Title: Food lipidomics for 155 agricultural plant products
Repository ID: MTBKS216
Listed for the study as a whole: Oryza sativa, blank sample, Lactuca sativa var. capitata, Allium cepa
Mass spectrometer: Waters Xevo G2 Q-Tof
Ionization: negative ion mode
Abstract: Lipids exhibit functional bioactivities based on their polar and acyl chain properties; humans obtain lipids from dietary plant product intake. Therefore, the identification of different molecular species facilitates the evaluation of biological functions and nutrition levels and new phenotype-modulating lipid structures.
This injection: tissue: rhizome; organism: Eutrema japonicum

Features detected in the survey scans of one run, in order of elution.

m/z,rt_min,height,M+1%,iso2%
214.880,0.06,1.5e2,-,-
121.042,0.06,1.5e2,-,-
132.871,0.07,2.2e2,-,-
187.858,0.08,3.5e2,-,-
134.866,0.08,3.0e2,-,-
178.979,0.09,2.4e2,-,-
100.936,0.09,2.2e2,-,-
276.741,0.09,1.5e2,-,-
130.039,0.09,1.2e2,-,-
137.011,0.11,1.7e2,-,-
210.950,0.11,4.0e2,-,-
195.909,0.11,1.5e2,-,-
322.715,0.11,4.2e2,-,-
141.865,0.11,2.3e2,-,-
261.891,0.12,4.3e2,-,-
144.881,0.12,2.7e2,-,-
199.804,0.12,2.6e2,-,-
142.883,0.12,1.7e2,-,-
160.843,0.12,3.2e2,-,-
243.906,0.12,2.4e2,-,-
257.824,0.12,1.5e2,-,-
107.022,0.12,1.5e2,-,-
162.840,0.13,2.0e2,-,-
189.857,0.13,2.9e2,-,-
197.809,0.14,5.4e2,-,-
107.027,0.14,2.1e2,-,-
263.886,0.14,1.7e2,-,-
341.047,0.14,1.7e2,-,-
125.873,0.14,2.4e2,-,-
223.842,0.14,2.0e2,-,-
106.044,0.14,1.6e2,-,-
102.948,0.14,1.4e2,-,-
295.053,0.15,3.5e2,-,-
132.872,0.15,2.1e2,-,-
168.888,0.16,2.9e2,-,-
318.723,0.16,1.5e2,-,-
305.942,0.16,2.8e2,-,-
125.876,0.16,1.7e2,-,-
189.863,0.17,2.8e2,-,-
206.973,0.17,2.8e2,-,-
341.056,0.17,2.5e2,-,-
160.839,0.18,3.0e2,-,-
197.815,0.18,3.9e2,-,-
243.901,0.18,2.2e2,-,-
146.036,0.18,2.2e2,-,-
303.942,0.18,1.8e2,-,-
187.858,0.19,3.0e2,-,-
179.841,0.19,1.2e2,-,-
252.997,0.19,2.6e2,-,-
320.715,0.19,2.6e2,-,-
142.881,0.19,2.2e2,-,-
255.824,0.20,3.2e2,-,-
195.812,0.20,2.8e2,-,-
160.844,0.20,5.0e2,-,-
130.040,0.20,2.8e2,-,-
125.872,0.21,1.5e2,-,-
109.041,0.21,5.5e2,-,-
464.069,0.25,4.8e2,-,-
203.847,0.25,4.6e2,-,-
356.126,0.25,3.0e2,-,-
115.005,0.26,4.9e2,-,-
380.093,0.26,1.3e2,-,-
100.932,0.28,4.7e2,-,-
147.046,0.28,4.2e2,-,-
213.069,0.28,3.2e2,-,-
163.035,0.28,2.1e2,-,-
299.075,0.28,2.1e2,-,-
145.014,0.30,5.7e2,-,-
320.076,0.30,4.9e2,-,-
473.157,0.30,3.2e2,-,-
522.180,0.30,3.2e2,-,-
172.031,0.30,3.0e2,-,-
176.018,0.34,2.4e2,-,-
202.995,0.34,1.4e2,-,-
255.024,0.34,1.4e2,-,-
148.054,0.34,2.3e2,-,-
182.838,0.34,2.2e2,-,-
187.057,0.34,2.2e2,-,-
190.038,0.35,4.1e2,-,-
162.840,0.36,3.2e2,-,-
274.075,0.36,2.7e2,-,-
144.880,0.37,2.6e2,-,-
146.968,0.37,2.5e2,-,-
121.042,0.37,1.2e2,-,-
205.023,0.37,1.7e2,-,-
173.100,0.37,1.5e2,-,-
189.858,0.38,4.8e2,-,-
160.849,0.39,5.8e2,-,-
220.045,0.39,4.8e2,-,-
299.003,0.39,2.6e2,-,-
123.058,0.39,1.2e2,-,-
252.998,0.39,4.1e2,-,-
203.027,0.39,1.9e2,-,-
322.713,0.40,4.0e2,-,-
102.948,0.40,3.0e2,-,-
276.739,0.40,2.4e2,-,-
336.859,0.41,3.0e2,-,-
168.886,0.41,2.5e2,-,-
101.942,0.41,1.9e2,-,-
125.871,0.41,1.6e2,-,-
134.989,0.41,3.9e2,-,-
197.907,0.41,1.5e2,-,-
170.887,0.41,4.2e2,-,-
220.049,0.41,2.5e2,-,-
162.982,0.42,3.2e2,-,-
137.007,0.42,1.6e2,-,-
168.893,0.42,2.5e2,-,-
180.927,0.43,5.3e2,-,-
109.040,0.43,4.3e2,-,-
148.051,0.43,1.6e2,-,-
182.953,0.44,1.9e2,-,-
134.865,0.44,3.0e2,-,-
168.887,0.45,5.2e2,-,-
141.866,0.45,4.4e2,-,-
305.942,0.45,1.8e2,-,-
324.710,0.45,1.2e2,-,-
322.710,0.46,5.1e2,-,-
303.939,0.46,1.6e2,-,-
148.055,0.46,1.4e2,-,-
121.038,0.48,2.0e2,-,-
195.816,0.48,2.7e2,-,-
127.869,0.49,2.4e2,-,-
199.805,0.49,1.9e2,-,-
189.859,0.49,4.8e2,-,-
134.990,0.49,1.6e2,-,-
142.880,0.49,1.3e2,-,-
100.936,0.50,2.5e2,-,-
263.891,0.50,2.0e2,-,-
252.999,0.50,2.0e2,-,-
206.974,0.50,3.0e2,-,-
162.839,0.50,2.7e2,-,-
195.810,0.51,3.5e2,-,-
324.716,0.51,5.1e2,-,-
210.952,0.51,4.1e2,-,-
255.824,0.51,3.6e2,-,-
107.024,0.51,2.0e2,-,-
256.956,0.52,1.3e2,-,-
199.808,0.52,3.2e2,-,-
187.865,0.52,3.2e2,-,-
132.867,0.52,3.2e2,-,-
303.945,0.52,1.8e2,-,-
255.818,0.53,4.4e2,-,-
261.892,0.53,2.4e2,-,-
100.933,0.54,5.1e2,-,-
322.718,0.54,3.1e2,-,-
223.840,0.54,2.9e2,-,-
199.803,0.55,3.4e2,-,-
339.917,0.55,2.3e2,-,-
195.812,0.55,5.2e2,-,-
106.044,0.55,2.6e2,-,-
107.027,0.56,2.0e2,-,-
318.712,0.56,1.2e2,-,-
187.862,0.57,2.4e2,-,-
160.842,0.57,4.0e2,-,-
253.143,0.57,1.6e2,-,-
341.056,0.57,1.8e2,-,-
109.040,0.58,3.5e2,-,-
162.839,0.58,3.0e2,-,-
324.716,0.58,2.7e2,-,-
255.823,0.59,3.2e2,-,-
257.819,0.59,2.9e2,-,-
100.939,0.59,1.8e2,-,-
155.064,0.59,1.7e2,-,-
144.878,0.60,1.5e2,-,-
320.719,0.60,3.7e2,-,-
122.040,0.61,2.6e2,-,-
253.002,0.61,1.4e2,-,-
100.936,0.62,2.9e2,-,-
137.009,0.62,1.7e2,-,-
210.950,0.62,2.7e2,-,-
160.845,0.62,2.2e2,-,-
134.868,0.62,2.0e2,-,-
195.813,0.63,5.0e2,-,-
100.932,0.63,4.2e2,-,-
178.981,0.63,2.2e2,-,-
143.867,0.63,1.7e2,-,-
168.888,0.63,1.6e2,-,-
199.804,0.64,3.2e2,-,-
303.943,0.64,3.1e2,-,-
187.865,0.64,2.7e2,-,-
121.040,0.64,1.7e2,-,-
185.018,0.64,5.4e2,-,-
162.984,0.64,2.0e2,-,-
148.052,0.64,1.5e2,-,-
210.953,0.64,2.6e2,-,-
324.710,0.64,1.8e2,-,-
261.894,0.65,3.6e2,-,-
223.839,0.66,1.6e2,-,-
121.045,0.66,2.4e2,-,-
257.816,0.68,3.0e2,-,-
252.997,0.68,1.9e2,-,-
206.974,0.68,3.0e2,-,-
132.871,0.68,1.8e2,-,-
189.860,0.68,1.3e2,-,-
127.869,0.68,1.3e2,-,-
305.944,0.69,1.6e2,-,-
197.806,0.69,5.6e2,-,-
141.869,0.69,2.0e2,-,-
136.053,0.69,1.5e2,-,-
195.807,0.70,4.7e2,-,-
168.886,0.70,2.6e2,-,-
261.896,0.70,3.8e2,-,-
318.716,0.71,4.6e2,-,-
320.717,0.71,2.7e2,-,-
322.711,0.71,2.4e2,-,-
127.874,0.72,1.5e2,-,-
303.938,0.73,3.0e2,-,-
189.858,0.73,1.8e2,-,-
197.810,0.74,5.7e2,-,-
162.841,0.74,3.1e2,-,-
210.946,0.75,3.2e2,-,-
187.857,0.75,2.4e2,-,-
144.881,0.75,2.1e2,-,-
132.867,0.75,1.8e2,-,-
255.823,0.75,2.3e2,-,-
199.806,0.76,3.2e2,-,-
187.864,0.76,2.8e2,-,-
160.843,0.76,2.8e2,-,-
263.893,0.76,2.6e2,-,-
158.972,0.76,1.4e2,-,-
320.713,0.77,2.2e2,-,-
133.043,0.77,1.7e2,-,-
320.717,0.77,4.1e2,-,-
257.822,0.78,2.5e2,-,-
195.814,0.78,3.6e2,-,-
160.840,0.79,3.1e2,-,-
162.840,0.79,2.7e2,-,-
189.858,0.79,2.4e2,-,-
261.895,0.80,4.2e2,-,-
197.810,0.80,4.0e2,-,-
322.712,0.80,2.7e2,-,-
305.941,0.80,2.3e2,-,-
263.884,0.80,1.8e2,-,-
257.825,0.80,4.3e2,-,-
255.823,0.81,3.6e2,-,-
178.980,0.81,3.2e2,-,-
106.041,0.81,1.8e2,-,-
324.717,0.81,1.8e2,-,-
222.834,0.81,2.5e2,-,-
142.884,0.81,1.6e2,-,-
144.924,0.81,1.4e2,-,-
127.871,0.81,1.3e2,-,-
184.950,0.82,2.7e2,-,-
324.712,0.82,2.4e2,-,-
223.839,0.82,1.7e2,-,-
182.957,0.82,1.2e2,-,-
109.041,0.83,5.3e2,-,-
206.972,0.83,3.4e2,-,-
255.826,0.83,4.1e2,-,-
199.803,0.83,2.7e2,-,-
182.840,0.83,2.2e2,-,-
252.997,0.83,1.5e2,-,-
132.869,0.84,1.7e2,-,-
169.878,0.84,1.5e2,-,-
263.893,0.85,2.2e2,-,-
206.967,0.86,1.3e2,-,-
324.709,0.86,2.0e2,-,-
341.051,0.86,1.9e2,-,-
158.974,0.86,1.2e2,-,-
160.841,0.87,3.6e2,-,-
144.882,0.87,1.9e2,-,-
187.862,0.87,3.3e2,-,-
210.950,0.88,4.5e2,-,-
199.807,0.88,2.2e2,-,-
148.050,0.88,1.6e2,-,-
143.869,0.88,1.5e2,-,-
299.863,0.88,2.3e2,-,-
223.840,0.89,2.3e2,-,-
134.034,0.89,2.1e2,-,-
107.026,0.89,2.2e2,-,-
141.868,0.90,2.3e2,-,-
170.889,0.90,2.0e2,-,-
318.716,0.90,1.6e2,-,-
162.838,0.91,2.0e2,-,-
257.821,0.91,3.8e2,-,-
261.891,0.91,2.8e2,-,-
158.977,0.91,2.2e2,-,-
144.878,0.92,3.4e2,-,-
146.937,0.92,1.4e2,-,-
195.812,0.93,4.8e2,-,-
324.712,0.93,2.7e2,-,-
168.890,0.93,2.4e2,-,-
142.880,0.93,2.5e2,-,-
324.719,0.93,2.4e2,-,-
199.804,0.94,3.2e2,-,-
121.041,0.94,3.0e2,-,-
199.810,0.94,2.0e2,-,-
197.807,0.95,5.0e2,-,-
187.860,0.95,3.2e2,-,-
178.977,0.95,2.4e2,-,-
125.875,0.95,2.3e2,-,-
107.028,0.95,1.9e2,-,-
189.864,0.96,1.4e2,-,-
222.836,0.96,2.0e2,-,-
116.930,0.96,1.5e2,-,-
263.891,0.96,2.4e2,-,-
144.884,0.96,2.4e2,-,-
322.713,0.97,4.3e2,-,-
123.055,0.98,1.6e2,-,-
168.885,0.98,1.2e2,-,-
187.861,0.99,5.2e2,-,-
109.042,0.99,2.0e2,-,-
134.036,1.00,2.9e2,-,-
305.936,1.01,2.2e2,-,-
320.716,1.01,4.4e2,-,-
324.708,1.01,2.2e2,-,-
136.051,1.01,1.7e2,-,-
341.051,1.01,1.3e2,-,-
164.837,1.01,2.1e2,-,-
210.955,1.02,2.2e2,-,-
257.817,1.03,4.0e2,-,-
119.026,1.03,2.0e2,-,-
255.821,1.03,4.1e2,-,-
197.809,1.04,4.9e2,-,-
162.840,1.04,3.0e2,-,-
305.937,1.04,1.8e2,-,-
141.867,1.04,1.5e2,-,-
303.940,1.04,1.9e2,-,-
223.839,1.05,2.5e2,-,-
255.825,1.05,2.5e2,-,-
137.008,1.05,2.4e2,-,-
199.807,1.05,2.4e2,-,-
107.028,1.05,1.3e2,-,-
134.867,1.06,2.6e2,-,-
182.952,1.06,1.4e2,-,-
168.888,1.06,1.7e2,-,-
179.846,1.06,1.2e2,-,-
187.863,1.07,3.4e2,-,-
322.720,1.07,5.1e2,-,-
210.949,1.08,4.9e2,-,-
263.894,1.08,3.0e2,-,-
148.053,1.08,2.5e2,-,-
257.823,1.08,4.8e2,-,-
160.844,1.08,4.2e2,-,-
125.875,1.08,4.2e2,-,-
121.040,1.08,1.2e2,-,-
158.977,1.09,1.5e2,-,-
257.819,1.10,3.7e2,-,-
142.883,1.10,2.1e2,-,-
141.870,1.10,2.2e2,-,-
136.054,1.11,2.7e2,-,-
299.866,1.11,1.9e2,-,-
243.898,1.11,2.3e2,-,-
263.891,1.12,2.3e2,-,-
339.917,1.12,1.9e2,-,-
210.948,1.13,4.8e2,-,-
191.018,1.13,1.3e2,-,-
324.716,1.13,1.9e2,-,-
303.940,1.14,2.8e2,-,-
106.042,1.14,1.2e2,-,-
187.862,1.14,2.2e2,-,-
257.823,1.15,5.6e2,-,-
153.870,1.15,3.0e2,-,-
199.804,1.16,2.9e2,-,-
318.722,1.16,1.4e2,-,-
130.040,1.16,1.6e2,-,-
100.932,1.17,4.5e2,-,-
320.720,1.17,5.2e2,-,-
106.038,1.18,1.3e2,-,-
320.716,1.19,3.8e2,-,-
322.720,1.19,4.6e2,-,-
142.881,1.19,2.6e2,-,-
189.862,1.20,1.6e2,-,-
187.860,1.20,2.6e2,-,-
263.889,1.20,2.6e2,-,-
324.714,1.20,1.6e2,-,-
299.203,1.20,1.3e2,-,-
107.026,1.20,1.2e2,-,-
141.869,1.21,1.8e2,-,-
255.822,1.22,5.4e2,-,-
217.856,1.23,1.4e2,-,-
101.939,1.23,1.2e2,-,-
123.058,1.23,2.0e2,-,-
109.039,1.24,5.4e2,-,-
210.949,1.24,2.7e2,-,-
261.891,1.24,5.1e2,-,-
320.715,1.25,3.3e2,-,-
134.037,1.25,1.5e2,-,-
341.916,1.25,1.5e2,-,-
259.817,1.26,1.9e2,-,-
399.935,1.26,1.6e2,-,-
339.920,1.26,1.4e2,-,-
109.042,1.27,4.3e2,-,-
106.042,1.27,1.6e2,-,-
189.859,1.28,2.4e2,-,-
148.053,1.28,1.4e2,-,-
324.718,1.28,1.7e2,-,-
257.818,1.29,3.1e2,-,-
160.843,1.29,3.2e2,-,-
311.168,1.29,1.4e2,-,-
144.884,1.30,3.9e2,-,-
445.232,1.30,1.4e2,-,-
141.869,1.30,1.6e2,-,-
107.025,1.30,1.3e2,-,-
182.840,1.30,1.4e2,-,-
299.873,1.31,2.0e2,-,-
158.977,1.31,3.3e2,-,-
324.709,1.31,2.6e2,-,-
187.860,1.31,2.4e2,-,-
195.812,1.32,5.3e2,-,-
